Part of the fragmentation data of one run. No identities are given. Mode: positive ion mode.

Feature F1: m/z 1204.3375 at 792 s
299.062 = 1.000
91.057 = 0.974
239.095 = 0.818
167.056 = 0.697
225.043 = 0.656
359.029 = 0.617
355.069 = 0.480
300.062 = 0.318
429.089 = 0.303
285.009 = 0.247
240.096 = 0.217
149.045 = 0.216
360.030 = 0.205
356.072 = 0.194
361.028 = 0.181
344.977 = 0.179
430.090 = 0.171
357.068 = 0.163
281.051 = 0.163
221.085 = 0.161
301.061 = 0.160
226.043 = 0.139

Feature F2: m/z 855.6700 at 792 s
855.666 = 1.000
587.466 = 0.162
585.449 = 0.105
599.431 = 0.086
291.193 = 0.068
601.874 = 0.061
121.102 = 0.060
189.998 = 0.051
278.112 = 0.045
81.070 = 0.044
91.903 = 0.042

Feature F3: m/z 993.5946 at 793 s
651.246 = 1.000
683.272 = 0.583
623.253 = 0.300
609.232 = 0.230
655.274 = 0.184
547.231 = 0.178
75.044 = 0.172
929.544 = 0.158
565.245 = 0.141
581.245 = 0.140
715.297 = 0.135
549.204 = 0.116
961.563 = 0.114
641.259 = 0.111
505.224 = 0.095
591.227 = 0.094
532.214 = 0.086
533.221 = 0.085
91.907 = 0.076
887.536 = 0.074
564.231 = 0.072
595.257 = 0.070

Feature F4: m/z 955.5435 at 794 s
559.219 = 1.000
541.209 = 0.534
558.211 = 0.475
485.182 = 0.170
497.185 = 0.124
559.306 = 0.052
469.185 = 0.051
802.369 = 0.041

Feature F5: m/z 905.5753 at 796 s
549.250 = 1.000
577.245 = 0.691
626.273 = 0.356
609.274 = 0.332
566.251 = 0.198
533.256 = 0.163
608.266 = 0.116
503.245 = 0.109
625.266 = 0.108
905.577 = 0.092
531.240 = 0.083
91.903 = 0.082
565.247 = 0.069
521.260 = 0.066
491.245 = 0.063
81.070 = 0.054
559.236 = 0.054
130.072 = 0.044
417.670 = 0.043

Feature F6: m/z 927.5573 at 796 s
649.264 = 1.000
927.561 = 0.568
555.237 = 0.509
599.226 = 0.326
631.257 = 0.142
589.246 = 0.129
649.163 = 0.075
617.240 = 0.054
826.230 = 0.051
517.275 = 0.050
513.027 = 0.048
432.345 = 0.047

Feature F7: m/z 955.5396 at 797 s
559.220 = 1.000
541.209 = 0.504
558.212 = 0.332
485.182 = 0.164
497.179 = 0.057
541.134 = 0.047
486.190 = 0.041

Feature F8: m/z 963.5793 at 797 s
621.235 = 1.000
653.262 = 0.460
593.240 = 0.302
517.223 = 0.260
594.249 = 0.178
533.218 = 0.158
535.234 = 0.129
566.256 = 0.128
579.224 = 0.112
565.244 = 0.108
516.216 = 0.105
899.527 = 0.099
561.215 = 0.097
489.228 = 0.096
577.246 = 0.085
519.202 = 0.081
549.248 = 0.080
534.225 = 0.067
515.208 = 0.059
490.236 = 0.057
609.269 = 0.046
225.139 = 0.044

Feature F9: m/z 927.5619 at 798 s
649.265 = 1.000
927.556 = 0.551
555.239 = 0.525
599.225 = 0.248
631.254 = 0.191
589.243 = 0.110
501.677 = 0.064
844.567 = 0.057
858.330 = 0.056
294.245 = 0.055
85.003 = 0.052
97.092 = 0.046

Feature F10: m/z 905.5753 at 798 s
577.245 = 1.000
549.250 = 0.960
626.274 = 0.606
609.274 = 0.477
566.251 = 0.228
533.254 = 0.192
503.242 = 0.153
625.264 = 0.147
521.256 = 0.141
91.904 = 0.130
608.264 = 0.126
565.247 = 0.113
531.241 = 0.076
567.258 = 0.073
493.226 = 0.070
627.267 = 0.064
520.240 = 0.059
284.083 = 0.058
380.143 = 0.057
177.043 = 0.056
91.954 = 0.051

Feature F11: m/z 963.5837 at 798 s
621.235 = 1.000
653.261 = 0.545
593.240 = 0.269
517.224 = 0.203
594.246 = 0.199
533.218 = 0.166
535.235 = 0.122
566.255 = 0.111
579.222 = 0.103
565.246 = 0.099
899.528 = 0.092
549.249 = 0.087
489.236 = 0.079
516.216 = 0.079
561.211 = 0.064
519.205 = 0.064
515.206 = 0.063
225.139 = 0.059
577.246 = 0.050
575.232 = 0.047
813.528 = 0.047
534.227 = 0.047

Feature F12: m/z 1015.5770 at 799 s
673.228 = 1.000
705.255 = 0.767
547.233 = 0.212
1015.570 = 0.165
569.218 = 0.162
661.266 = 0.101
91.903 = 0.094
983.540 = 0.090
737.275 = 0.086
601.241 = 0.086
532.209 = 0.072
705.131 = 0.054
256.092 = 0.054
974.311 = 0.052
283.700 = 0.051
452.973 = 0.044

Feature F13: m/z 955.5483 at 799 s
559.220 = 1.000
541.209 = 0.408
558.212 = 0.377
485.181 = 0.156
497.184 = 0.063
955.555 = 0.051
677.254 = 0.049
91.906 = 0.047
633.267 = 0.045

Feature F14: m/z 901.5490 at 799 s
901.546 = 1.000
823.516 = 0.254
503.244 = 0.206
851.507 = 0.135
883.532 = 0.119
485.234 = 0.093
91.903 = 0.075
535.274 = 0.074
549.250 = 0.074
860.115 = 0.059
531.237 = 0.059
515.241 = 0.055
876.078 = 0.048
701.568 = 0.046
682.656 = 0.042
313.710 = 0.041
91.948 = 0.041
299.967 = 0.037
201.937 = 0.037

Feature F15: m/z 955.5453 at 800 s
559.220 = 1.000
541.209 = 0.452
558.210 = 0.355
485.181 = 0.146
91.905 = 0.082
497.184 = 0.080
677.255 = 0.077
486.187 = 0.048
441.193 = 0.048
499.201 = 0.048

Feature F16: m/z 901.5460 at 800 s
901.546 = 1.000
851.509 = 0.144
503.244 = 0.141
883.533 = 0.137
823.514 = 0.114
91.903 = 0.093
95.086 = 0.073
485.238 = 0.063
81.070 = 0.056
513.227 = 0.052
521.254 = 0.050
209.243 = 0.046
516.573 = 0.045
504.483 = 0.045
499.214 = 0.043
336.291 = 0.042
489.045 = 0.041

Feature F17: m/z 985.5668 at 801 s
643.216 = 1.000
675.243 = 0.522
707.268 = 0.183
631.254 = 0.133
985.562 = 0.115
517.223 = 0.067
599.225 = 0.062
584.204 = 0.047
539.204 = 0.046

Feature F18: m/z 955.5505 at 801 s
559.220 = 1.000
541.208 = 0.395
558.211 = 0.341
485.183 = 0.164
677.259 = 0.134
955.549 = 0.101
497.180 = 0.099
583.230 = 0.060
486.193 = 0.057
441.195 = 0.051
568.204 = 0.050
645.216 = 0.047

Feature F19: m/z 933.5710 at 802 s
637.266 = 1.000
655.279 = 0.381
857.558 = 0.219
567.259 = 0.182
605.238 = 0.177
577.249 = 0.128
516.217 = 0.121
579.261 = 0.108
654.268 = 0.102
595.254 = 0.099
503.245 = 0.093
915.558 = 0.078
933.571 = 0.078
568.268 = 0.072
623.245 = 0.069
622.235 = 0.058
475.219 = 0.056
561.260 = 0.054
549.249 = 0.052
491.205 = 0.049
276.135 = 0.046
380.148 = 0.041

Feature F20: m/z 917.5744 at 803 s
621.271 = 1.000
561.250 = 0.371
639.283 = 0.325
589.246 = 0.241
623.250 = 0.218
899.571 = 0.149
545.252 = 0.126
530.229 = 0.105
500.222 = 0.101
574.222 = 0.070
621.174 = 0.062
91.907 = 0.050
546.225 = 0.048
638.268 = 0.047

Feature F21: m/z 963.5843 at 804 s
621.235 = 1.000
653.261 = 0.501
593.240 = 0.284
517.224 = 0.231
594.247 = 0.172
533.218 = 0.151
566.253 = 0.125
535.235 = 0.121
579.224 = 0.105
516.216 = 0.100
561.213 = 0.082
565.245 = 0.077
489.233 = 0.073
899.532 = 0.069
549.252 = 0.068
519.202 = 0.062
225.139 = 0.058
515.207 = 0.048
490.238 = 0.046
475.215 = 0.046
534.227 = 0.042
83.086 = 0.042

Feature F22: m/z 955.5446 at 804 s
559.219 = 1.000
541.209 = 0.515
558.212 = 0.339
677.259 = 0.230
485.183 = 0.151
497.183 = 0.117
645.222 = 0.109
633.271 = 0.105
955.547 = 0.085
568.211 = 0.079
91.906 = 0.078
627.215 = 0.054
601.247 = 0.051
583.240 = 0.050
441.191 = 0.048
589.244 = 0.040

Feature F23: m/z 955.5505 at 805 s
559.220 = 1.000
541.209 = 0.500
558.211 = 0.370
485.184 = 0.166
677.251 = 0.132
955.553 = 0.113
497.184 = 0.112
486.190 = 0.076
91.905 = 0.076
627.224 = 0.068
559.136 = 0.066
499.201 = 0.064
633.273 = 0.059
645.223 = 0.057
589.237 = 0.056
441.195 = 0.043
786.385 = 0.042
414.168 = 0.041
855.932 = 0.041

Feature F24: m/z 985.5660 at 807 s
643.216 = 1.000
675.245 = 0.561
707.269 = 0.254
631.254 = 0.195
985.563 = 0.133
599.226 = 0.071
539.206 = 0.069
517.224 = 0.063
584.203 = 0.063
644.222 = 0.054

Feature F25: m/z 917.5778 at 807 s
621.272 = 1.000
561.250 = 0.422
639.281 = 0.320
589.243 = 0.316
623.250 = 0.198
899.570 = 0.156
530.233 = 0.125
545.254 = 0.094
500.224 = 0.093
917.583 = 0.074
638.271 = 0.067
519.239 = 0.059
574.220 = 0.052
571.235 = 0.044

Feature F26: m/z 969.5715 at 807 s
583.232 = 1.000
691.274 = 0.500
969.570 = 0.262
659.248 = 0.178
525.191 = 0.062
627.225 = 0.051
524.182 = 0.051
91.902 = 0.041
551.208 = 0.040

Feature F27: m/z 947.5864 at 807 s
637.266 = 1.000
577.246 = 0.492
669.293 = 0.390
609.268 = 0.285
605.241 = 0.136
561.252 = 0.104
531.243 = 0.058
547.186 = 0.047
947.586 = 0.047
668.289 = 0.043

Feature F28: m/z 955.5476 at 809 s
559.220 = 1.000
541.208 = 0.489
558.212 = 0.303
485.180 = 0.211
955.552 = 0.104
497.183 = 0.099
677.257 = 0.071
645.220 = 0.062
486.190 = 0.059
590.674 = 0.049
627.223 = 0.045
633.266 = 0.044
441.192 = 0.041
458.153 = 0.041

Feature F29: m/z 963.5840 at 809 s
621.234 = 1.000
653.262 = 0.499
593.237 = 0.266
517.222 = 0.249
594.245 = 0.156
533.220 = 0.155
566.252 = 0.137
535.236 = 0.127
489.229 = 0.110
91.906 = 0.107
579.227 = 0.099
83.086 = 0.076
516.212 = 0.073
490.238 = 0.068
561.209 = 0.063
91.901 = 0.061
269.128 = 0.060
225.138 = 0.059
323.240 = 0.055
340.382 = 0.053
931.568 = 0.053
343.892 = 0.051

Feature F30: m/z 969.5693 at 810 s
583.232 = 1.000
691.274 = 0.343
659.250 = 0.170
91.904 = 0.068
551.206 = 0.041

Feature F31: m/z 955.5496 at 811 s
559.219 = 1.000
541.208 = 0.595
558.213 = 0.444
955.550 = 0.190
485.183 = 0.141
677.254 = 0.085
91.902 = 0.072
497.183 = 0.065
555.236 = 0.063
627.224 = 0.058
645.225 = 0.052
277.907 = 0.050
299.056 = 0.049
242.120 = 0.044

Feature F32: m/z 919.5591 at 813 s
553.245 = 1.000
554.253 = 0.320
641.262 = 0.300
623.259 = 0.071
525.249 = 0.060
919.558 = 0.056
481.227 = 0.051
622.273 = 0.046
609.238 = 0.041

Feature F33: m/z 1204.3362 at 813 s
299.062 = 1.000
239.095 = 0.911
91.057 = 0.859
167.056 = 0.693
359.029 = 0.560
355.072 = 0.508
225.044 = 0.486
300.065 = 0.336
285.010 = 0.266
149.045 = 0.250
221.085 = 0.238
429.087 = 0.211
240.096 = 0.205
301.058 = 0.203
360.030 = 0.202
361.024 = 0.195
344.975 = 0.144
357.068 = 0.139
226.044 = 0.129
356.072 = 0.126
430.090 = 0.115
241.092 = 0.111

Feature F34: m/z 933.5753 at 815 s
503.245 = 1.000
933.570 = 0.620
901.553 = 0.326
465.230 = 0.321
857.555 = 0.271
501.228 = 0.147
859.534 = 0.096
579.261 = 0.085
477.269 = 0.080
196.837 = 0.055
200.164 = 0.052
127.877 = 0.051

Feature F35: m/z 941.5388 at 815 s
663.243 = 1.000
575.226 = 0.911
941.543 = 0.721
631.218 = 0.618
503.204 = 0.418
559.233 = 0.388
576.237 = 0.386
603.223 = 0.195
517.219 = 0.178
91.904 = 0.120
587.227 = 0.112
635.568 = 0.090
503.762 = 0.085
807.339 = 0.079
526.202 = 0.077
630.226 = 0.071
749.543 = 0.070
619.414 = 0.070

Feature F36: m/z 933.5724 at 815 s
503.245 = 1.000
933.573 = 0.681
901.550 = 0.316
465.228 = 0.281
857.558 = 0.217
579.259 = 0.133
477.265 = 0.118
501.229 = 0.109
550.258 = 0.095
479.244 = 0.065
505.847 = 0.063
745.688 = 0.063
105.850 = 0.052
96.098 = 0.051
125.875 = 0.049

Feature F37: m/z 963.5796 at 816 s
621.235 = 1.000
653.259 = 0.376
517.223 = 0.240
593.239 = 0.235
533.218 = 0.180
594.248 = 0.175
535.232 = 0.143
899.528 = 0.128
91.903 = 0.122
561.211 = 0.106
565.249 = 0.097
813.534 = 0.096
489.223 = 0.095
516.219 = 0.093
269.127 = 0.091
549.248 = 0.090
490.245 = 0.074
579.223 = 0.070
83.086 = 0.069
566.428 = 0.063
566.260 = 0.062
225.140 = 0.060

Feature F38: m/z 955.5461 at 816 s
559.219 = 1.000
541.209 = 0.457
558.212 = 0.336
955.558 = 0.174
485.185 = 0.158
486.190 = 0.066
881.536 = 0.065
645.221 = 0.064
165.085 = 0.059
316.916 = 0.056
351.208 = 0.050
138.141 = 0.044
201.047 = 0.043
83.909 = 0.042
196.142 = 0.041
77.896 = 0.041

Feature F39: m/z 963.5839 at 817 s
621.235 = 1.000
653.260 = 0.350
517.225 = 0.234
593.242 = 0.230
899.525 = 0.162
535.235 = 0.149
533.219 = 0.146
594.246 = 0.110
516.217 = 0.092
91.907 = 0.084
813.523 = 0.080
579.228 = 0.073
534.231 = 0.069
515.207 = 0.069
565.247 = 0.066
489.226 = 0.056
561.213 = 0.056
97.101 = 0.051
543.207 = 0.051
519.196 = 0.049
582.952 = 0.049
81.070 = 0.045

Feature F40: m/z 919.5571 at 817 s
553.245 = 1.000
641.262 = 0.307
554.252 = 0.261
91.904 = 0.080
919.549 = 0.069
609.234 = 0.064
623.253 = 0.059
581.239 = 0.057
481.224 = 0.052
525.256 = 0.044

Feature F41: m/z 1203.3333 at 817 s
299.062 = 1.000
239.095 = 0.880
91.057 = 0.651
359.028 = 0.617
167.056 = 0.591
355.070 = 0.469
225.043 = 0.408
300.062 = 0.308
285.010 = 0.267
356.071 = 0.204
240.096 = 0.172
360.030 = 0.155
221.085 = 0.152
429.089 = 0.127
149.045 = 0.125
430.088 = 0.120
344.977 = 0.111
281.052 = 0.107
226.044 = 0.089
373.085 = 0.079
227.022 = 0.077
415.037 = 0.074

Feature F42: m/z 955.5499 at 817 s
559.220 = 1.000
541.209 = 0.491
558.210 = 0.418
955.553 = 0.213
485.183 = 0.155
91.906 = 0.084
486.190 = 0.078
170.795 = 0.055
355.413 = 0.048
256.784 = 0.046
189.181 = 0.045
132.979 = 0.045

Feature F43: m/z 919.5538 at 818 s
553.244 = 1.000
641.262 = 0.318
554.254 = 0.260
623.254 = 0.084
609.227 = 0.077
919.550 = 0.057
827.061 = 0.057
832.545 = 0.057
467.206 = 0.054
829.282 = 0.050
321.978 = 0.049
395.111 = 0.046
308.965 = 0.041

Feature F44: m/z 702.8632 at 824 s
226.952 = 1.000
158.964 = 0.399
90.977 = 0.303
362.927 = 0.226
294.939 = 0.059
430.915 = 0.055

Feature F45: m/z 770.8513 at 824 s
226.951 = 1.000
158.964 = 0.372
90.977 = 0.275
362.924 = 0.217
430.913 = 0.192
112.129 = 0.045
98.961 = 0.040

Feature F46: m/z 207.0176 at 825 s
115.964 = 1.000
133.975 = 0.337
184.002 = 0.150
156.991 = 0.091
165.991 = 0.080
116.972 = 0.067

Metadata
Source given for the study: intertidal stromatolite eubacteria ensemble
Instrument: Q Exactive
Preparation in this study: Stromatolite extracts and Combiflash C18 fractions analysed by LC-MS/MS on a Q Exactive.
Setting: intertidal pool
Project: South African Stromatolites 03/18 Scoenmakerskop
